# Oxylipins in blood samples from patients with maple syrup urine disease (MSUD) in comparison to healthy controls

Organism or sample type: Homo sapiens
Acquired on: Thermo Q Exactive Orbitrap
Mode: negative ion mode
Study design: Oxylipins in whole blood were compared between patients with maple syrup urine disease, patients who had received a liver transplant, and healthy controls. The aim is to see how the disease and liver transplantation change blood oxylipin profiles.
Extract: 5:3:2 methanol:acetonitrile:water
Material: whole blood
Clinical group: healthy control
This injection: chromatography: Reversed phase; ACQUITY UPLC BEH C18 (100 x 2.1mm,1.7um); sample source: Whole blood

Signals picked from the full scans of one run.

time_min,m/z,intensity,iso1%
2.98,448.307,1.7e6,30
3.00,327.218,1.0e6,19
3.01,158.975,2.3e6,-
3.02,659.171,1.3e6,41
3.03,329.234,2.8e6,20
3.03,267.114,1.6e6,18
3.04,229.144,8.7e5,15
3.08,116.927,5.8e6,-
3.08,112.984,2.2e6,-
3.08,239.092,6.4e5,12
3.09,511.291,8.9e5,31
3.13,464.302,3.6e6,32
3.18,116.927,6.0e6,-
3.18,162.892,8.1e5,-
3.18,395.190,6.3e5,25
3.19,112.984,2.4e6,-
3.25,381.156,3.3e6,21
3.26,446.291,1.3e6,27
3.26,630.307,6.9e5,35
3.28,481.046,6.0e5,26
3.31,369.174,6.5e5,20
3.34,498.290,1.4e6,30
3.35,189.007,1.3e6,-
3.35,160.892,5.6e5,-
3.35,156.894,5.4e5,-
3.36,174.955,5.7e6,-
3.36,158.975,2.2e6,-
3.36,185.117,1.1e6,11
3.37,239.059,1.2e7,1
3.37,240.058,1.5e6,10
3.37,224.027,1.0e6,8
3.37,225.025,6.9e5,-
3.37,223.028,7.1e6,-
3.43,243.160,7.1e5,14
3.46,267.114,8.9e5,17
3.48,116.927,5.3e6,-
3.49,311.223,5.3e5,20
3.49,351.218,1.1e6,22
3.53,267.114,7.1e5,16
3.53,498.290,1.6e6,28
3.58,159.893,5.2e5,-
3.61,353.234,6.6e5,21
3.62,437.291,6.1e5,29
3.62,383.987,3.0e6,17
3.62,447.135,2.6e6,21
3.62,158.975,2.2e6,-
3.69,448.307,1.4e7,28
3.69,516.294,1.4e6,30
3.71,351.218,1.4e6,22
3.72,143.107,5.6e5,9
3.72,459.203,2.5e6,28
3.72,293.176,1.4e6,18
3.72,211.133,9.9e5,13
3.72,580.326,5.9e5,30
3.75,257.176,6.9e5,15
3.75,475.197,6.7e5,26
3.76,187.133,1.5e6,12
3.76,492.273,6.1e5,28
3.76,283.111,5.8e5,16
3.78,313.239,7.2e5,21
3.78,437.291,5.3e5,30
3.80,391.286,5.8e5,25
3.81,448.307,1.5e7,29
3.81,516.294,1.5e6,30
3.81,516.273,6.4e5,26
3.83,459.203,8.1e6,28
3.83,449.174,5.7e5,26
3.85,194.081,1.2e6,11
3.85,267.124,5.6e6,15
3.86,387.287,5.4e5,20
3.89,431.184,9.5e6,23
3.89,421.156,7.1e5,23
3.90,311.223,9.2e6,19
3.90,158.974,2.7e6,-
3.90,379.210,7.4e5,21
3.91,516.273,5.7e5,33
3.97,112.984,1.9e6,-
3.97,153.039,6.0e5,-
3.98,494.289,1.3e6,24
3.98,478.294,6.1e5,26
4.00,157.122,1.8e6,10
4.02,205.123,1.7e7,14
4.02,273.111,4.7e6,16
4.02,313.166,1.5e6,20
4.02,313.079,1.2e6,-
4.02,433.236,9.2e5,28
4.02,335.082,8.5e5,18
4.02,319.104,6.2e5,24
4.02,341.098,5.8e5,20
4.02,158.975,2.7e6,-
4.02,335.223,8.5e5,24
4.04,437.291,7.5e5,29
4.07,432.312,6.3e5,28
4.08,350.210,1.1e6,18
4.10,158.975,2.4e6,-
4.10,112.984,1.7e6,-
4.10,233.154,6.7e5,18
4.10,248.080,2.1e6,27
4.11,391.286,4.1e6,27
4.11,437.291,1.5e6,27
